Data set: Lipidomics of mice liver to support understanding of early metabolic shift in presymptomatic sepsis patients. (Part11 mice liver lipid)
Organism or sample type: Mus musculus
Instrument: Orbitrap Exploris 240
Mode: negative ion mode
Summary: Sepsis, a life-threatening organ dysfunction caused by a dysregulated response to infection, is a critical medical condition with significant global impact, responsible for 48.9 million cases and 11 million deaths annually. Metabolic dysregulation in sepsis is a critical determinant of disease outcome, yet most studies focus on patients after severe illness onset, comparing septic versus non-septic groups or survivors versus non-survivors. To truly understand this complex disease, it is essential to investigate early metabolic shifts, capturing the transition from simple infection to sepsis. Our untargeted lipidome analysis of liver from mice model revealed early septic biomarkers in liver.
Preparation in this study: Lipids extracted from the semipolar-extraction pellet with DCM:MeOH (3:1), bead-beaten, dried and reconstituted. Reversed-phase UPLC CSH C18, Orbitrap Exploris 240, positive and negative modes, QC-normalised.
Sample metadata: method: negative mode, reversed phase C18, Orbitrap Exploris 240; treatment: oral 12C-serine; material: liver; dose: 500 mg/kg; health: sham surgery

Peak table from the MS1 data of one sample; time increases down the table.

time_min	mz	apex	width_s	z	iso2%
13.59	905.602	8.0e4	5	-	-
13.59	1072.602	7.3e4	6	-	-
13.59	537.268	6.3e4	8	-	-
13.59	445.239	6.0e4	7	-	-
13.59	371.041	4.9e4	3	-	-
13.60	909.638	2.0e5	5	1	-
13.60	565.281	1.9e5	8	1	-
13.60	941.636	1.9e5	5	-	-
13.60	1010.635	1.7e5	5	1	-
13.60	421.226	1.6e5	21	-	-
13.60	1009.622	1.6e5	5	-	-
13.60	972.658	1.5e5	3	-	-
13.60	495.221	1.5e5	5	-	-
13.60	1041.635	1.3e5	5	1	-
13.60	1045.591	1.2e5	5	1	49
13.60	1077.610	9.8e4	5	1	-
13.60	1119.592	9.7e4	7	1	43
13.60	449.312	9.7e4	12	-	-
13.60	543.224	8.8e4	5	-	-
13.60	507.294	8.4e4	6	-	-
13.60	1115.578	8.1e4	3	-	-
13.60	1003.603	7.9e4	4	1	-
13.60	291.200	7.8e4	14	-	-
13.60	1067.584	7.7e4	4	1	-
13.60	348.984	7.5e4	8	-	-
13.60	1187.750	7.3e4	9	-	-
13.60	1002.600	7.2e4	5	-	-
13.60	313.078	7.1e4	33	-	-
13.60	584.284	6.4e4	4	-	-
13.60	1181.564	6.1e4	6	1	-
13.60	626.252	5.9e4	8	-	-
13.60	994.593	5.6e4	5	-	-
13.60	1185.574	4.9e4	5	-	-
13.60	976.586	4.8e4	5	-	-
13.61	973.647	1.7e5	5	-	-
13.61	1129.624	1.4e5	5	1	-
13.61	239.060	1.4e5	7	-	-
13.61	1051.606	1.4e5	6	1	61
13.61	971.654	1.3e5	4	-	-
13.61	609.557	1.2e5	11	-	-
13.61	797.652	1.0e5	4	-	-
13.61	649.513	1.0e5	6	-	-
13.61	1039.642	8.9e4	3	-	-
13.61	1183.564	7.0e4	5	-	-
13.61	1253.564	5.5e4	4	-	-
13.61	1041.572	5.5e4	6	-	-
13.61	229.874	4.9e4	6	-	-
13.61	344.135	4.9e4	6	-	-
13.62	1029.605	2.5e5	5	1	43
13.62	252.997	2.1e5	17	-	-
13.62	957.604	1.3e5	4	1	-
13.62	834.622	1.3e5	4	-	-
13.62	223.028	1.1e5	20	-	-
13.62	1113.578	1.0e5	5	-	-
13.62	883.622	9.8e4	5	1	-
13.62	677.544	9.6e4	5	-	-
13.62	609.330	9.5e4	7	-	-
13.62	906.606	9.1e4	5	-	-
13.62	1019.578	8.7e4	3	-	-
13.62	465.247	8.1e4	8	-	-
13.62	581.526	6.8e4	12	-	-
13.62	297.003	6.0e4	9	-	-
13.62	1093.582	5.8e4	4	-	-
13.63	889.617	2.4e5	5	1	45
13.63	1035.622	2.1e5	5	1	-
13.63	1103.608	9.1e4	6	1	-
13.63	947.631	9.0e4	3	-	-
13.63	844.642	8.4e4	4	-	-
13.63	1025.593	8.3e4	5	-	-
13.63	945.642	7.6e4	5	-	-
13.63	222.028	7.1e4	6	-	-
13.63	656.515	7.0e4	4	-	-
13.63	973.589	6.9e4	5	1	-
13.63	1087.568	6.7e4	4	-	-
13.63	1233.569	6.3e4	3	-	-
13.63	772.485	6.3e4	9	-	-
13.63	1187.578	5.2e4	4	-	-
13.64	1097.591	1.4e5	6	1	40
13.64	724.502	1.1e5	3	-	-
13.64	773.482	9.5e4	4	1	-
13.64	779.455	7.9e4	4	-	-
13.64	1171.595	6.3e4	4	-	-
13.64	647.484	4.8e4	3	-	-
13.66	277.184	7.3e4	12	-	-
13.66	674.502	6.0e4	6	-	-
13.67	730.338	9.7e4	4	-	-
13.67	738.369	9.5e4	4	1	68
13.67	263.889	6.3e4	5	-	-
13.67	887.657	5.2e4	7	-	-
13.69	805.469	6.2e4	3	-	-
13.70	682.532	1.5e5	4	-	-
13.70	799.497	1.3e5	4	1	-
13.70	750.519	1.0e5	5	-	-
13.70	780.591	1.0e5	4	1	-
13.70	673.502	1.0e5	3	-	-
13.70	700.518	9.2e4	5	1	-
13.70	766.383	7.4e4	4	1	-
13.70	430.860	6.4e4	25	-	-
13.71	756.354	1.6e5	4	-	-
13.71	754.357	1.5e5	5	-	-
13.71	765.389	5.0e4	3	-	-
13.72	733.543	2.2e5	3	-	-
13.72	801.532	1.3e5	4	-	-
13.72	679.507	6.5e4	3	-	-
13.72	936.669	4.6e4	3	1	-
13.73	805.508	1.4e5	3	1	-
13.73	806.371	5.6e4	4	1	-
13.73	804.374	5.0e4	4	1	-
13.73	814.401	4.7e4	3	-	-
13.74	910.653	6.6e4	5	1	-
13.76	777.531	2.1e5	5	1	-
13.76	708.544	8.6e4	8	-	-
13.76	825.513	7.9e4	4	-	-
13.76	776.534	4.9e4	3	-	-
13.77	781.505	2.4e5	4	1	13
13.77	780.373	1.3e5	4	1	95
13.77	790.400	8.3e4	4	1	88
13.77	784.368	5.8e4	3	-	-
13.77	726.534	5.5e4	5	1	-
13.77	274.960	4.8e4	29	-	-
13.78	699.516	6.1e4	6	-	-
13.80	756.591	7.4e4	4	1	-
13.80	840.573	6.5e4	4	-	-
13.80	690.585	5.3e4	3	-	-
13.80	698.512	4.9e4	3	-	-
13.81	734.547	1.3e5	4	-	-
13.81	498.848	8.3e4	20	-	-
13.81	743.448	7.8e4	5	1	72
13.81	753.477	7.3e4	4	-	-
13.81	203.082	6.4e4	11	-	-
13.81	385.879	6.0e4	10	-	-
13.81	912.670	5.8e4	5	-	-
13.81	302.899	5.1e4	40	-	-
13.82	651.550	2.5e5	3	1	-
13.82	752.551	9.5e4	4	1	-
13.83	871.661	1.9e5	5	1	23
13.83	990.648	1.2e5	3	1	-
13.83	798.602	1.2e5	5	1	-
13.83	886.656	1.2e5	5	-	-
13.83	737.594	5.9e4	9	1	-
13.83	912.626	4.8e4	3	-	-
13.84	867.649	8.4e4	3	1	-
13.84	860.692	6.7e4	5	-	-
13.85	803.546	6.9e4	4	-	-
13.85	841.633	5.1e4	3	-	-
13.87	964.630	9.3e4	3	-	-
13.87	494.106	6.0e4	24	-	-
13.87	807.521	5.5e4	3	-	-
13.88	259.934	1.0e5	198	-	-
13.88	735.556	9.0e4	8	-	-
13.89	760.562	1.9e5	4	1	-
13.89	716.600	8.7e4	3	1	-
13.89	628.873	6.2e4	6	-	-
13.90	769.463	1.6e5	4	1	63
13.90	779.491	1.2e5	4	1	-
13.90	789.521	6.9e4	4	1	-
13.90	492.109	6.4e4	16	-	-
13.90	679.368	6.3e4	35	1	-
13.90	822.602	5.2e4	5	-	-
13.90	644.598	5.1e4	3	-	-
13.91	778.566	1.7e5	4	-	-
13.91	871.692	7.1e4	3	-	-
13.92	261.892	1.1e5	44	-	-
13.92	743.447	9.1e4	3	-	-
13.92	753.476	6.9e4	3	-	-
13.92	242.898	6.7e4	5	-	-
13.92	225.897	5.1e4	43	-	-
13.93	981.650	1.5e5	5	1	-
13.93	1043.619	5.2e4	5	-	-
13.93	1111.607	5.0e4	4	-	-
13.94	723.593	1.1e5	4	1	-
13.94	835.646	7.0e4	5	1	41
13.94	1049.637	5.3e4	5	1	-
13.94	903.634	5.0e4	4	1	54
13.94	791.580	4.7e4	2	-	-
13.95	975.631	5.3e4	5	1	-
14.03	666.604	5.9e4	4	1	-
14.04	650.566	6.9e4	5	1	-
14.04	627.559	6.0e4	6	1	-
14.04	654.581	5.2e4	5	1	-
14.05	637.588	1.1e5	5	1	-
14.07	720.371	1.8e5	4	1	-
14.09	710.631	1.3e5	5	1	-
14.09	700.602	7.9e4	6	1	54
14.09	778.618	5.7e4	5	1	-
14.09	723.609	5.5e4	4	1	-
14.09	727.620	5.2e4	6	-	-
14.10	792.581	1.7e5	5	1	-
14.10	684.615	6.3e4	5	-	-
14.10	767.491	6.1e4	3	-	-
14.10	757.463	5.3e4	5	1	76
14.11	748.563	6.7e4	4	1	-
14.11	692.620	5.8e4	6	-	-
14.12	720.575	1.7e5	4	1	-
14.12	766.567	6.2e4	3	1	-
14.13	665.566	2.1e5	3	1	12
14.14	842.672	1.7e5	4	1	18
14.14	832.645	6.6e4	4	1	37
14.14	910.659	6.0e4	3	1	-
14.17	708.826	4.7e4	24	-	-
